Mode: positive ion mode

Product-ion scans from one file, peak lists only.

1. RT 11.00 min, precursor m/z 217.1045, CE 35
198.1123  1.000
175.0077  0.832
171.1490  0.718
194.0109  0.698
200.1279  0.557
176.9717  0.478
126.0912  0.451
177.0082  0.309
204.0064  0.257
194.9824  0.239
84.0807  0.215
176.0003  0.205
208.0140  0.175
176.0106  0.172
155.0702  0.159
199.1153  0.131
193.0182  0.114
200.0917  0.105
188.0296  0.102
130.1223  0.095
96.9831  0.090
154.1224  0.089
199.0963  0.084
173.0806  0.084
80.9476  0.081
133.1008  0.079
176.1278  0.078
161.1320  0.076

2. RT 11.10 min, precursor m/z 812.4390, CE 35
752.4145  1.000
796.4483  0.822
752.0802  0.794
796.9499  0.681
733.4068  0.630
733.0732  0.514
752.7485  0.435
733.7414  0.295
797.4493  0.264
712.4033  0.263
440.1757  0.247
736.7358  0.238
596.0020  0.199
695.0592  0.187
712.9044  0.180
695.3927  0.177
596.3366  0.173
708.3968  0.168
736.4005  0.167
666.3823  0.157
708.0627  0.142
753.0822  0.141
563.9853  0.138
666.0478  0.135
747.3664  0.130
563.6513  0.130
714.4001  0.126
714.0654  0.110

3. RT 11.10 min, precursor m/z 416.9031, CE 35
310.1635  1.000
366.7054  0.969
352.7079  0.841
379.2083  0.817
240.1343  0.727
405.2271  0.536
404.8958  0.483
367.2054  0.479
389.2393  0.473
129.1023  0.402
296.1660  0.367
260.1969  0.337
353.2128  0.336
310.6649  0.321
371.2294  0.251
365.6793  0.240
401.9013  0.229
222.1237  0.227
132.1019  0.216
357.7000  0.210
315.6945  0.191
375.2187  0.185
335.2077  0.160
361.8598  0.156
379.8759  0.146
353.1819  0.136
223.1078  0.136
405.8891  0.131

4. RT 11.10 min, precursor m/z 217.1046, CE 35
198.1123  1.000
200.1279  0.605
126.0913  0.402
176.9718  0.311
171.1490  0.224
80.9480  0.160
199.1161  0.142
84.0808  0.105
200.0705  0.094
155.0702  0.088
208.0140  0.083
200.0914  0.070
174.0210  0.065
173.0801  0.062
170.1174  0.060
194.9963  0.051
213.0068  0.050
127.0945  0.048
194.9824  0.046
161.1323  0.043
190.0855  0.042
147.1167  0.042

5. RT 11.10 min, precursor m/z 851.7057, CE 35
817.0254  1.000
816.6913  0.713
817.3594  0.691
811.0209  0.531
840.0316  0.491
805.0181  0.446
768.0071  0.398
811.3544  0.362
839.6977  0.357
810.6874  0.345
804.6840  0.337
840.3662  0.307
817.6935  0.301
805.3518  0.299
767.6731  0.291
768.3423  0.267
834.0290  0.197
811.6883  0.172
834.3620  0.158
805.6851  0.132
712.9806  0.131
570.2406  0.108
712.6467  0.108
465.1979  0.107
840.7001  0.103
718.9851  0.101
833.6944  0.095
768.6750  0.095

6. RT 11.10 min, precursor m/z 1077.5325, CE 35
905.4832  1.000
906.4858  0.219
445.2511  0.110
1060.5071  0.099
1059.5216  0.065

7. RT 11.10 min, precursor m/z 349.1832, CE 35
349.1830  1.000
175.0333  0.208
325.8709  0.163
321.0231  0.136
305.1568  0.116
331.1531  0.075
302.8888  0.042
302.9149  0.038
320.9253  0.032
326.8777  0.030
174.0515  0.026
280.8897  0.023
290.9804  0.015
281.9036  0.013
135.0018  0.012
331.1710  0.012
331.1135  0.010
280.9340  0.009

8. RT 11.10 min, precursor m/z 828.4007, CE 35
691.2966  1.000
796.4014  0.937
796.9026  0.766
745.8777  0.515
778.3279  0.463
746.3791  0.392
692.2993  0.272
637.2937  0.223
797.4038  0.218
765.3888  0.183
362.1824  0.154
267.1088  0.144
779.3304  0.144
627.2983  0.138
787.3964  0.138
681.3563  0.130
736.8725  0.127
787.8967  0.122
481.1598  0.121
508.2511  0.113
746.8804  0.108
737.3728  0.102
810.8895  0.090
681.8580  0.084
526.2508  0.082
810.3837  0.076
673.2866  0.073
277.0852  0.070

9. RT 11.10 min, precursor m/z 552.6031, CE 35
483.2559  1.000
483.7572  0.549
481.1598  0.412
277.0852  0.311
295.0958  0.271
439.7399  0.243
463.1492  0.173
531.2700  0.165
484.2587  0.160
531.6043  0.140
540.5956  0.122
445.1384  0.119
440.2415  0.114
540.9298  0.104
474.2506  0.098
482.1628  0.088
406.1278  0.085
259.0747  0.083
469.2583  0.075
508.2512  0.074
213.0870  0.070
531.9381  0.065
430.7347  0.058
525.2663  0.056
474.7516  0.055
525.6005  0.054
541.2636  0.054
383.1978  0.047

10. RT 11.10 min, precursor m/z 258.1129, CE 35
104.1066  1.000
184.0731  0.421
249.1075  0.304
250.1009  0.154
206.1163  0.125
235.1099  0.090
240.0864  0.082
106.0646  0.062
235.8705  0.053
105.1098  0.040

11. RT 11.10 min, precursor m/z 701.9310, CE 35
416.2253  1.000
655.3150  0.504
691.3237  0.484
563.2936  0.457
515.7702  0.442
691.5228  0.408
655.5150  0.308
476.2625  0.261
691.1246  0.255
516.2708  0.247
655.1119  0.238
655.7168  0.236
610.7738  0.225
691.7220  0.210
601.7673  0.198
417.2282  0.189
658.9161  0.174
473.1999  0.168
688.1206  0.149
545.2263  0.143
596.7760  0.139
564.2980  0.134
516.7154  0.133
611.2765  0.127
659.1177  0.126
217.0819  0.122
658.7160  0.121
692.3354  0.115

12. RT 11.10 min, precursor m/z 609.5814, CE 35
440.1766  1.000
473.1060  0.823
564.5626  0.680
564.3121  0.562
550.3069  0.519
541.0938  0.508
564.8133  0.482
531.3002  0.478
457.1288  0.428
550.0574  0.361
239.1012  0.351
531.6348  0.292
600.8259  0.267
353.1440  0.250
600.5766  0.244
565.0654  0.210
550.5573  0.202
548.3010  0.192
596.0038  0.183
182.0793  0.176
601.0755  0.172
531.9701  0.172
596.3362  0.167
441.1794  0.162
474.1098  0.150
563.6522  0.141
539.0505  0.137
422.1654  0.134

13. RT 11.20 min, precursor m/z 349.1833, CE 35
349.1829  1.000
175.0334  0.541
321.0229  0.364
325.8709  0.143
326.9452  0.112
305.1568  0.108
331.1529  0.081
135.0020  0.042
302.8886  0.039
331.1146  0.029
176.0369  0.029
322.0263  0.028

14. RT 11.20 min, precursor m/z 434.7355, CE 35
426.2218  1.000
425.7299  0.368
411.7323  0.354
369.1877  0.296
417.7087  0.293
412.2272  0.230
426.7230  0.226
322.6768  0.158
418.2098  0.144
416.2615  0.116
339.1658  0.111
417.2163  0.090
369.6884  0.087
403.2190  0.081
412.7256  0.075
355.1900  0.071
403.7168  0.061
313.6714  0.054
399.2346  0.053
314.1628  0.049
323.1780  0.041

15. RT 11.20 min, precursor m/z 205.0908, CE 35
183.0777  1.000
161.0646  0.227

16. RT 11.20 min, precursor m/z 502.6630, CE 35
449.2554  1.000
449.5061  0.776
494.4613  0.508
426.9932  0.459
449.7567  0.407
427.2443  0.375
482.2665  0.338
482.0159  0.299
451.2693  0.281
494.6616  0.279
427.4949  0.236
394.1674  0.232
482.5174  0.231
494.2858  0.223
495.4582  0.216
488.2808  0.207
494.8616  0.185
495.6588  0.182
431.7467  0.165
495.8587  0.159
450.0071  0.140
431.4960  0.134
494.9519  0.133
494.2583  0.132
226.1182  0.116
481.3053  0.115
431.9971  0.113
490.6591  0.106

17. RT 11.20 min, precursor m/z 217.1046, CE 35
198.1124  1.000
200.1281  0.654
170.1175  0.375
200.0917  0.277
176.9718  0.273
126.0914  0.240
171.1493  0.135
84.0806  0.129
155.0701  0.122
189.1021  0.118
199.1156  0.115
200.0707  0.113
161.1322  0.108
194.9737  0.105
190.0860  0.103
147.1166  0.097
133.1010  0.091
170.0964  0.087
200.1070  0.087
174.0913  0.084
135.1166  0.077
199.0866  0.071
176.0704  0.071
175.0862  0.070
188.1069  0.069
172.0967  0.068
121.1009  0.066
174.1129  0.065

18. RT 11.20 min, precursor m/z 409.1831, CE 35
365.1480  1.000
277.0955  0.595
233.0695  0.532
362.2436  0.338
321.1219  0.326
303.1113  0.229
251.0800  0.205
259.0852  0.183
156.0767  0.164
337.1866  0.125
363.2477  0.111
366.1515  0.107
295.1037  0.098
207.0539  0.097
347.1374  0.074
189.0434  0.068
364.2592  0.065
312.0642  0.063
278.0985  0.052
362.1828  0.047
390.2377  0.047

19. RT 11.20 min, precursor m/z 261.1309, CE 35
237.9080  1.000
219.8974  0.359
171.0335  0.155
255.9186  0.128
243.1008  0.126
243.2104  0.046
199.0285  0.044
219.9658  0.044
217.1040  0.043
238.8779  0.043
237.8685  0.042

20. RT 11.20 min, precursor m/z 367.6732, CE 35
311.1312  1.000
358.6676  0.235
359.1613  0.136
344.6703  0.086
229.1545  0.068
339.2024  0.062
312.1336  0.040

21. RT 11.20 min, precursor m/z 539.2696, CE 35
445.2512  1.000
504.2448  0.710
433.2077  0.535
320.1235  0.454
453.2450  0.336
388.2300  0.238
405.2128  0.230
530.2640  0.213
446.2539  0.182
505.2485  0.179
453.7467  0.157
331.2084  0.144
387.2023  0.130
415.1971  0.121
434.2109  0.113
409.1741  0.100
476.2497  0.081
486.2349  0.080
530.7652  0.067
321.1269  0.067
175.1184  0.067
521.7515  0.056
274.1871  0.047
388.1845  0.046
406.2152  0.044

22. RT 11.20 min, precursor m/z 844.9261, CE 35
800.4018  1.000
800.9030  0.892
701.3826  0.866
829.4413  0.508
791.8945  0.335
731.3678  0.309
791.3967  0.275
702.3856  0.264
801.4035  0.239
736.3740  0.218
417.2090  0.209
328.1615  0.191
516.2785  0.171
830.4453  0.161
736.8738  0.160
428.2505  0.159
792.3935  0.151
515.2830  0.144
683.3732  0.126
771.3610  0.124
644.3385  0.122
346.1719  0.117
602.3139  0.112
782.8885  0.112
744.8856  0.107
827.4096  0.106
642.3203  0.099
732.3705  0.098

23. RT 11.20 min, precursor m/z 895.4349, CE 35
863.4369  1.000
863.9374  0.862
854.4316  0.538
854.9325  0.475
864.4383  0.298
723.4038  0.232
741.4143  0.223
828.4471  0.195
855.4332  0.166
810.4357  0.118
752.2880  0.115
828.9168  0.085
837.9221  0.084
830.9143  0.081
353.1821  0.080
724.4071  0.077
838.4230  0.074
877.9242  0.073
765.8618  0.072
705.3935  0.072
831.4155  0.069
742.4236  0.063
877.4251  0.062
482.2251  0.058
645.8216  0.055
566.2241  0.051
688.2904  0.049
829.4328  0.047

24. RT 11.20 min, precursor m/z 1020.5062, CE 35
989.0104  1.000
988.5114  0.912
989.5099  0.518
962.4266  0.234
985.4617  0.215
898.4280  0.199
973.5493  0.197
750.3795  0.142
990.0108  0.136
991.5572  0.128
974.5510  0.109
962.9956  0.105
878.4751  0.100
986.4649  0.095
380.1936  0.086
980.0050  0.084
931.4972  0.082
899.4308  0.079
930.9964  0.076
963.9917  0.076
895.9381  0.070
895.4358  0.068
992.5602  0.067
963.5021  0.067
963.4237  0.066
621.3362  0.062
863.4380  0.058
931.9819  0.058

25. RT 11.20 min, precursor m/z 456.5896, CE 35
361.6900  1.000
407.2511  0.797
362.1914  0.326
405.2060  0.275
297.1689  0.272
450.9988  0.175
431.7192  0.169
347.6924  0.167
408.2544  0.167
159.0916  0.158
440.7242  0.115
405.7080  0.114
396.2008  0.102
401.2860  0.085
389.0492  0.082
432.2212  0.078
316.1287  0.071
348.1939  0.065
288.2032  0.059
362.6924  0.058
432.9883  0.054
450.9199  0.052
444.9148  0.050
396.7013  0.045
441.2259  0.045

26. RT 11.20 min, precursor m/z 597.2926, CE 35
481.7160  1.000
482.2176  0.527
566.2237  0.314
445.2424  0.230
525.2319  0.213
482.7174  0.169
437.1812  0.161
454.2478  0.150
585.2855  0.126
510.7897  0.120
445.7438  0.119
585.6196  0.114
525.7332  0.110
353.1818  0.107
519.7951  0.093
405.7212  0.082
567.2265  0.077
539.3008  0.075
377.1492  0.074
454.7490  0.073
511.2909  0.073
396.7161  0.069
585.9534  0.067
516.5838  0.067
472.7107  0.060
516.9179  0.058
397.2096  0.053
520.2968  0.052

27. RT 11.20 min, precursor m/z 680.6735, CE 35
481.7162  1.000
643.3134  0.994
642.9796  0.984
659.6753  0.715
251.1504  0.673
659.3407  0.635
643.6471  0.604
539.7983  0.580
482.2177  0.479
380.1930  0.475
660.0093  0.412
644.8666  0.396
540.2997  0.331
645.3681  0.285
496.2822  0.237
525.2323  0.234
643.9812  0.217
621.3354  0.210
668.9940  0.195
566.2239  0.186
234.1238  0.179
437.1815  0.177
669.3297  0.168
482.7178  0.166
483.2559  0.151
660.3428  0.147
588.3247  0.145
493.2769  0.143

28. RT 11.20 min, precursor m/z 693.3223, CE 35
671.9896  1.000
672.3235  0.985
654.9803  0.736
655.3143  0.702
672.6574  0.556
655.6439  0.519
655.9676  0.328
665.9860  0.270
666.3202  0.270
672.9914  0.208
633.6473  0.202
648.9767  0.196
633.9817  0.195
649.3104  0.187
656.2958  0.179
666.6538  0.162
681.6458  0.161
683.3181  0.155
251.1502  0.141
683.6529  0.140
649.6397  0.135
681.9789  0.129
634.3113  0.124
661.9862  0.105
662.3199  0.104
649.9600  0.101
683.9868  0.086
634.6300  0.084

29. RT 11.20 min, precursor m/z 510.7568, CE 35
437.1812  1.000
383.2205  0.940
377.1492  0.472
449.2538  0.404
492.2679  0.358
392.8865  0.319
492.6025  0.314
290.1459  0.281
348.1368  0.267
187.0713  0.264
339.1316  0.238
383.8891  0.231
386.8829  0.231
495.0081  0.201
438.1842  0.194
494.7573  0.178
368.1438  0.170
420.9150  0.156
449.9224  0.150
307.1325  0.148
492.9368  0.143
495.2581  0.140
421.2493  0.124
430.2464  0.122
393.2207  0.122
493.2737  0.120
486.2645  0.117
359.1384  0.099

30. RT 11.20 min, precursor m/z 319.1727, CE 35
319.1726  1.000
240.0243  0.781
295.9023  0.110
262.9610  0.084
275.1472  0.074
261.1322  0.052
301.2174  0.051
188.0714  0.042
291.9068  0.041
276.9549  0.040

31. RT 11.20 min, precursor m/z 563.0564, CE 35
554.5484  1.000
471.8961  0.896
554.2981  0.887
472.2305  0.657
529.2940  0.628
550.0450  0.538
554.7985  0.512
465.8927  0.489
242.1486  0.473
529.6289  0.471
370.2440  0.388
552.9732  0.387
549.7951  0.380
550.2953  0.368
466.2268  0.357
535.0369  0.352
506.2714  0.329
554.0507  0.317
472.5645  0.266
530.5312  0.262
553.3076  0.234
530.7811  0.231
359.2028  0.219
529.9625  0.218
555.0483  0.206
418.7704  0.194
225.1220  0.193
534.7856  0.189

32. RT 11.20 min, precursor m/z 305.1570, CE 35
175.0335  1.000
168.1013  0.350
178.0553  0.291
305.1568  0.254
287.1268  0.104
261.1302  0.077
182.1170  0.068
287.2368  0.067
169.1047  0.067
281.8747  0.050
276.8963  0.047
247.0125  0.040

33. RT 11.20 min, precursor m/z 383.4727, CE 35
254.1606  1.000
255.1643  0.127
187.1077  0.052
358.7052  0.046
195.1121  0.044
350.2289  0.041

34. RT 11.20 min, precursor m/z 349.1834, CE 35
269.0740  1.000
175.0340  0.515
321.0231  0.337
349.1830  0.319
305.1034  0.288
301.1407  0.276
270.0774  0.148
326.9454  0.137
237.0412  0.130
306.9763  0.078
305.1570  0.053
302.1444  0.050
135.0025  0.050
326.9950  0.046
302.1261  0.041

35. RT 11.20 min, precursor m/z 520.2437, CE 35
491.9724  1.000
492.2228  0.972
492.4733  0.632
491.4874  0.498
491.7378  0.478
504.4947  0.273
504.2442  0.263
251.1502  0.256
502.4984  0.256
492.7237  0.232
511.4850  0.225
511.7351  0.214
504.7453  0.190
511.9855  0.124
504.9171  0.102
463.2159  0.099
487.7202  0.096
492.9733  0.096
487.2350  0.089
505.2501  0.088
486.9847  0.086
234.1237  0.084
463.4664  0.078
504.9955  0.077
499.9910  0.073
476.2233  0.070
380.1928  0.069
499.7415  0.061

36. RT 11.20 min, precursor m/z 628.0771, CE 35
481.3053  1.000
619.3218  0.756
619.0712  0.675
612.3529  0.589
531.9782  0.578
481.8067  0.530
532.3129  0.463
567.0587  0.447
618.3825  0.445
585.2511  0.444
619.5721  0.422
567.3096  0.403
612.8566  0.365
596.0666  0.341
619.8228  0.322
595.8166  0.284
567.5604  0.282
417.2572  0.256
472.2997  0.248
591.5643  0.239
226.1182  0.239
505.2981  0.218
532.6469  0.207
591.8137  0.206
596.3167  0.198
591.3148  0.184
355.1610  0.172
619.3843  0.146

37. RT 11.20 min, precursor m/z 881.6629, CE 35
768.3741  1.000
768.1233  0.712
768.6237  0.576
768.8758  0.318
808.8854  0.285
809.1365  0.243
808.6389  0.214
274.0920  0.207
400.2188  0.127
823.7373  0.102
823.3964  0.087

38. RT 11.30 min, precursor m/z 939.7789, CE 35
893.9021  1.000
894.4033  0.930
879.9038  0.488
880.4056  0.377
563.2912  0.336
848.7465  0.330
848.4082  0.298
894.9052  0.298
763.3700  0.296
885.3968  0.247
884.8953  0.213
927.7705  0.205
849.0784  0.198
880.9052  0.167
891.7600  0.149
819.7351  0.143
783.8763  0.139
928.1005  0.135
783.3747  0.134
513.2272  0.130
847.8962  0.129
575.2908  0.120
885.8972  0.120
825.3721  0.119
871.3941  0.115
911.9428  0.109
819.4009  0.103
762.6992  0.102

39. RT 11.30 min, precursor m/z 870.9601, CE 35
813.4462  1.000
813.9475  0.731
862.4491  0.301
853.9388  0.270
757.4304  0.230
861.9544  0.219
805.9122  0.179
644.3479  0.174
853.4428  0.173
805.4188  0.171
804.9350  0.171
854.4378  0.132
856.4296  0.129
814.9185  0.123
743.3455  0.121
711.4016  0.113
796.9017  0.080
814.4203  0.070
741.8843  0.069
711.9035  0.067
741.3843  0.061
672.3088  0.060
535.2493  0.060
530.3028  0.060
784.9351  0.056
806.4110  0.049
758.4330  0.048
797.3985  0.044

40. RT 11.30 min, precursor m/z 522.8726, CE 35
474.7679  1.000
474.5178  0.962
475.0185  0.638
452.5065  0.544
452.2551  0.539
507.5281  0.516
484.9517  0.434
507.2768  0.384
514.4706  0.364
485.2867  0.348
514.6703  0.313
507.7787  0.279
452.7560  0.206
456.7579  0.187
394.1677  0.184
508.0297  0.168
516.0683  0.148
514.8709  0.138
226.1182  0.120
457.0087  0.113
515.6679  0.109
475.2684  0.094
424.4971  0.091
513.6732  0.086
504.5070  0.083
424.7477  0.081
513.4708  0.078
511.0692  0.072

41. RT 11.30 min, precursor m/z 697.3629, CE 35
667.6799  1.000
668.0139  0.791
668.3477  0.405
624.9936  0.280
662.0077  0.215
680.3592  0.184
625.3281  0.172
551.8091  0.169
615.8378  0.163
661.6766  0.151
662.3417  0.134
630.6687  0.133
668.6824  0.117
686.0151  0.111
631.0032  0.103
616.3390  0.101
680.8598  0.098
625.6626  0.096
415.2422  0.095
582.3077  0.090
582.6417  0.087
329.1454  0.081
417.2097  0.080
328.1612  0.079
552.3103  0.071
685.6852  0.060
686.3465  0.055
346.1719  0.055

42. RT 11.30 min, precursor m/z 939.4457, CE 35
893.9025  1.000
894.4040  0.934
879.9048  0.494
880.4065  0.427
894.9053  0.422
563.2927  0.373
848.7479  0.347
848.4093  0.344
763.3715  0.323
849.0817  0.261
885.3978  0.246
880.9073  0.206
884.8972  0.206
895.4071  0.150
783.3751  0.146
891.7624  0.144
575.2925  0.142
783.8777  0.140
763.0346  0.134
819.7373  0.133
513.2294  0.128
847.8971  0.123
885.8972  0.122
911.9451  0.119
762.7005  0.117
871.3975  0.117
912.4460  0.113
825.3738  0.112

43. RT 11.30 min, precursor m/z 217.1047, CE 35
176.9717  1.000
198.1123  0.723
171.1489  0.409
200.1279  0.389
126.0910  0.253
194.1190  0.208
199.9876  0.183
208.0140  0.180
194.9822  0.173
199.1151  0.119
190.0031  0.098
84.0801  0.094
155.0698  0.093
200.0913  0.077
173.0792  0.072
200.0707  0.053
154.1223  0.047

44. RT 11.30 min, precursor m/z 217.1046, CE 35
194.0024  1.000
198.1123  0.828
200.1280  0.470
175.9917  0.329
126.0913  0.306
176.9717  0.244
171.1490  0.235
194.9824  0.176
208.0138  0.132
84.0808  0.114
199.1157  0.114
80.9478  0.099
155.0701  0.086
200.0916  0.065
174.0211  0.048
161.1323  0.044
188.0297  0.044
213.0067  0.043

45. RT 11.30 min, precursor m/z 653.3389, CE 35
531.8293  1.000
623.8246  0.715
623.5739  0.609
624.0754  0.595
644.5839  0.533
565.6608  0.509
532.3306  0.498
644.3347  0.454
628.3272  0.411
565.9952  0.393
631.6421  0.383
644.8336  0.370
592.5719  0.365
631.3078  0.352
585.2516  0.349
619.3227  0.335
628.5780  0.331
592.3217  0.325
628.0769  0.324
638.0894  0.312
637.8378  0.312
606.3472  0.296
638.3388  0.281
592.8226  0.276
226.1185  0.266
624.3254  0.264
619.0721  0.240
467.7817  0.232

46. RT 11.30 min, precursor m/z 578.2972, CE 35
477.7466  1.000
478.2481  0.543
421.2043  0.493
430.2098  0.213
478.7484  0.188
386.6938  0.182
421.7061  0.182
513.6014  0.172
515.2626  0.158
546.6255  0.130
513.9367  0.127
546.9596  0.113
486.7513  0.107
430.7115  0.102
558.7789  0.089
540.9525  0.081
569.5418  0.079
387.1955  0.064
507.5991  0.062
422.2063  0.061
515.7632  0.061
540.6216  0.059
507.9324  0.058
569.7930  0.057
487.2531  0.054
535.2771  0.049
534.9432  0.045
556.2346  0.044

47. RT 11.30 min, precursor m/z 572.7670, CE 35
490.2272  1.000
490.7285  0.548
424.1711  0.477
277.1181  0.455
425.7059  0.305
406.1605  0.274
295.1286  0.273
259.0925  0.193
563.7614  0.149
523.2394  0.144
416.2249  0.127
426.2073  0.127
166.0862  0.119
491.2298  0.110
425.1744  0.106
481.7150  0.106
555.2521  0.102
361.1846  0.097
231.1126  0.087
494.2349  0.084
358.1605  0.067
481.2221  0.065
554.7555  0.062
241.0819  0.061
278.1216  0.060
407.1640  0.055
564.2613  0.052
549.7640  0.048

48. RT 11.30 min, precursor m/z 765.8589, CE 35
733.8591  1.000
734.3601  0.651
734.8614  0.204
569.2924  0.163
482.2605  0.156
752.2871  0.149
464.2500  0.143
756.8526  0.070
708.3442  0.067
456.2086  0.063
541.2978  0.062
551.2817  0.057
724.8540  0.057
699.3394  0.056
645.8209  0.054
725.3553  0.047
566.2235  0.047
438.1990  0.044
708.8464  0.044
688.2884  0.043
570.2957  0.043

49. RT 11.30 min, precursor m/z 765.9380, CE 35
757.4292  1.000
756.9324  0.778
757.9280  0.434
716.4033  0.291
716.9046  0.231
650.8560  0.227
651.3572  0.158
707.8956  0.146
707.3983  0.110
748.4208  0.107
748.9180  0.102
642.3464  0.089
736.4150  0.085
708.3936  0.069
635.0997  0.065
758.4263  0.064
693.4005  0.061
736.9147  0.059
717.4055  0.055
642.8450  0.054
749.4175  0.054
699.4512  0.054
693.9012  0.046
641.8504  0.042

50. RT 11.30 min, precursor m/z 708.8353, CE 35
416.2250  1.000
668.5689  0.940
700.0782  0.830
700.3306  0.781
668.8205  0.733
668.3188  0.720
563.2936  0.699
699.8293  0.636
513.2310  0.514
669.0718  0.479
685.3266  0.375
700.5799  0.354
673.3235  0.344
672.8228  0.332
685.6610  0.331
695.8272  0.310
523.7666  0.304
531.2417  0.244
690.9895  0.219
673.0722  0.195
564.2972  0.175
664.0660  0.165
663.8176  0.145
692.3346  0.137
694.8334  0.134
664.3191  0.123
691.3224  0.123
695.5754  0.121

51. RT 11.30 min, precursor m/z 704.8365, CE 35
664.5708  1.000
416.2248  0.790
664.3200  0.751
664.8213  0.718
515.7691  0.636
563.2935  0.576
692.3343  0.491
513.2301  0.440
665.0720  0.365
696.0807  0.356
669.0732  0.353
516.2713  0.351
691.5775  0.319
680.3295  0.297
691.8269  0.288
695.8309  0.286
669.3240  0.285
531.2404  0.251
679.9952  0.239
668.8228  0.233
691.3293  0.212
660.0683  0.211
685.6575  0.198
685.3238  0.198
696.3324  0.178
256.0923  0.176
692.0768  0.169
686.3284  0.169
